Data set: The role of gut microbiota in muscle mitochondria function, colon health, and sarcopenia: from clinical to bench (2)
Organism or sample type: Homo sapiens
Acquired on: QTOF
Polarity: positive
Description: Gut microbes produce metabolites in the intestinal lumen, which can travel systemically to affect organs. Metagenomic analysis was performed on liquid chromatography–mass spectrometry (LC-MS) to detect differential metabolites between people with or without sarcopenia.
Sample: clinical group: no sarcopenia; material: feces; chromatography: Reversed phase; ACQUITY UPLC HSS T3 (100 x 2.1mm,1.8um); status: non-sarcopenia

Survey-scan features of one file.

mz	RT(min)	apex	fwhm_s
207.136	6.13	2.6e2	4
293.173	6.14	4.0e2	25
383.204	6.14	3.0e2	7
342.227	6.14	2.7e2	2
311.220	6.15	4.6e2	6
378.248	6.15	4.3e2	5
341.193	6.15	3.3e2	15
241.179	6.16	5.6e2	33
225.148	6.16	3.4e2	3
336.236	6.16	2.8e2	4
426.321	6.17	7.6e2	3
253.180	6.17	4.2e2	5
447.250	6.18	8.7e2	3
781.559	6.18	7.0e2	2
855.526	6.18	5.1e2	2
391.284	6.18	4.0e2	2
590.307	6.20	6.2e2	2
589.299	6.20	5.9e2	2
303.170	6.20	4.2e2	2
287.134	6.21	4.5e2	5
346.258	6.21	3.9e2	9
285.123	6.22	4.5e2	2
353.231	6.22	2.9e2	3
385.114	6.23	6.2e2	4
306.085	6.23	4.1e2	4
145.122	6.24	6.7e2	5
419.133	6.24	8.0e2	3
157.974	6.27	3.6e2	5
107.070	6.28	3.1e2	5
187.064	6.28	2.6e2	4
285.290	6.30	8.7e2	4
424.305	6.34	4.7e2	4
371.258	6.35	7.1e2	2
445.234	6.35	6.7e2	2
589.301	6.36	8.4e2	8
256.263	6.36	4.2e2	7
360.237	6.38	3.4e2	8
81.070	6.38	3.8e2	5
293.172	6.40	3.0e2	8
367.209	6.43	2.8e2	5
181.123	6.43	4.9e2	2
341.193	6.45	3.2e2	6
271.059	6.45	3.1e2	14
290.269	6.46	4.2e2	7
267.195	6.46	4.0e2	7
279.157	6.47	3.8e2	13
359.112	6.48	4.9e2	2
418.212	6.48	8.9e2	5
249.146	6.48	2.9e2	20
80.948	6.49	3.0e2	3
360.237	6.51	3.5e2	7
186.119	6.51	2.9e2	6
281.172	6.54	4.2e2	29
240.987	6.54	3.0e2	11
263.162	6.55	7.1e2	29
365.193	6.55	4.5e2	29
283.190	6.57	4.3e2	33
347.183	6.59	3.4e2	29
175.148	6.61	6.4e2	9
223.170	6.61	6.4e2	34
81.070	6.61	5.3e2	24
109.101	6.61	4.4e2	12
267.195	6.61	3.8e2	7
227.164	6.61	3.5e2	12
99.980	6.61	2.9e2	3
353.229	6.62	4.4e2	28
222.169	6.62	3.2e2	15
211.169	6.63	6.7e2	10
95.086	6.63	8.1e2	7
193.159	6.63	8.0e2	9
266.152	6.63	6.0e2	4
279.094	6.64	3.6e2	4
529.889	6.65	4.7e2	29
207.159	6.67	3.6e2	16
369.224	6.68	4.2e2	19
279.157	6.68	3.4e2	9
158.154	6.69	8.1e2	3
378.259	6.70	3.7e2	2
240.987	6.71	3.5e2	11
107.070	6.73	4.5e2	30
256.263	6.73	4.3e2	6
351.214	6.74	9.1e2	29
107.967	6.75	5.1e2	39
104.993	6.78	8.4e2	29
316.285	6.78	5.4e2	4
229.140	6.80	4.3e2	24
157.974	6.81	4.1e2	28
80.948	6.81	3.8e2	17
291.194	6.83	4.2e2	19
255.195	6.83	3.5e2	12
130.159	6.84	4.5e2	125
277.177	6.84	3.4e2	15
94.041	6.85	5.2e2	148
311.221	6.85	5.0e2	34
253.216	6.86	4.6e2	12
109.065	6.86	3.8e2	2
429.261	6.88	5.9e2	3
391.284	6.89	6.0e2	4
913.492	6.89	3.5e2	2
940.510	6.89	3.4e2	2
